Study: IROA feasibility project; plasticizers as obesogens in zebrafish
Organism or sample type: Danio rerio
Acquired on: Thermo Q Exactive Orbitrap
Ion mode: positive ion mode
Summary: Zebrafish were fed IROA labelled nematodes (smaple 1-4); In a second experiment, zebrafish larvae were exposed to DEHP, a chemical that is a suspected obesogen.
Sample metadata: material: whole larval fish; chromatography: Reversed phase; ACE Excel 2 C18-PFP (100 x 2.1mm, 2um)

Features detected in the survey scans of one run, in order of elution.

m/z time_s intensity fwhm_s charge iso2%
89.507 523 1.9e5 6 - -
212.140 523 1.2e5 2 - -
83.517 523 8.0e4 16 - -
164.558 523 5.6e4 2 - -
201.096 523 5.0e4 3 2 -
153.050 523 4.5e4 2 - -
363.237 524 1.8e5 3 1 -
90.549 524 8.8e4 13 - -
83.037 524 6.3e4 8 - -
221.609 524 5.2e4 2 2 -
241.105 524 1.5e5 2 1 -
181.099 524 1.0e5 2 2 -
70.514 524 4.6e4 38 - -
361.190 524 4.1e4 2 - -
113.059 524 6.8e4 5 - -
91.524 525 1.1e5 58 - -
285.130 525 1.1e5 3 - -
245.137 525 4.3e4 2 - -
311.146 525 7.5e4 5 1 -
155.070 525 6.9e4 8 - -
147.044 525 5.3e4 7 - -
191.068 525 4.5e4 3 - -
169.086 525 1.9e5 3 1 -
109.065 525 6.5e4 3 - -
77.999 526 4.9e4 27 - -
89.507 526 2.0e5 1 - -
97.991 526 1.5e5 242 - -
110.522 527 1.5e5 194 - -
341.157 527 7.1e4 3 1 -
291.120 527 4.7e4 4 - -
171.101 527 2.1e5 3 1 -
208.096 527 1.8e5 2 1 -
82.022 527 1.7e5 5 - -
111.080 527 1.5e5 3 1 -
188.128 527 1.1e5 3 - -
153.091 527 9.8e4 3 - -
90.550 527 7.1e4 1 - -
125.096 527 6.9e4 3 - -
102.062 527 6.5e4 3 - -
216.159 527 4.8e4 3 - -
121.557 527 1.4e5 3 - -
193.083 527 1.1e5 3 1 -
119.054 527 4.3e4 3 - -
89.060 527 3.1e5 3 1 -
130.562 527 2.7e5 3 - -
194.175 527 1.5e5 3 1 -
142.123 527 7.4e4 3 - -
247.085 527 6.2e4 3 - -
145.122 527 4.4e4 3 - -
142.070 528 2.5e5 3 - -
89.507 528 2.0e5 5 - -
201.089 528 7.9e4 3 - -
130.086 528 5.6e4 4 - -
140.055 528 5.4e4 15 - -
101.096 528 7.1e4 3 - -
277.104 528 5.3e4 3 - -
109.022 529 9.7e4 74 - -
102.006 529 8.5e4 20 - -
217.133 529 6.7e4 3 - -
341.193 530 4.5e4 3 - -
73.532 530 6.8e4 6 - -
90.507 530 5.9e4 14 - -
98.984 530 1.6e5 105 - -
345.130 530 5.8e4 2 1 -
329.156 531 3.4e5 3 1 -
82.022 531 1.7e5 14 - -
83.517 531 7.3e4 11 - -
183.101 531 6.3e4 3 1 -
324.200 531 6.5e4 2 - -
313.162 531 1.6e5 3 1 -
212.101 531 9.4e4 2 - -
206.081 531 8.2e4 2 1 -
99.014 531 7.6e4 6 - -
197.115 532 6.3e4 5 - -
285.130 532 1.4e5 2 1 -
251.125 532 1.2e5 4 1 -
211.133 532 7.8e4 3 1 -
102.008 532 6.6e4 2 - -
184.133 533 4.8e4 2 - -
336.201 533 4.7e4 3 - -
325.161 533 4.1e4 3 - -
188.128 533 6.8e4 3 - -
202.144 533 5.0e4 2 - -
255.121 533 4.6e4 4 - -
193.083 533 7.8e4 3 - -
125.096 533 6.5e4 3 - -
171.565 534 4.3e4 2 - -
245.137 534 1.4e5 2 1 -
295.114 534 4.2e4 2 - -
89.507 535 1.9e5 5 - -
345.152 535 7.0e4 3 - -
102.025 535 4.4e4 3 - -
182.190 535 5.3e4 3 - -
179.063 535 1.2e5 3 1 -
297.130 535 4.6e4 3 - -
90.548 536 9.1e4 10 - -
341.157 536 1.6e5 3 1 -
266.160 536 5.1e4 3 - -
234.133 536 1.0e5 3 - -
293.135 536 4.9e4 8 - -
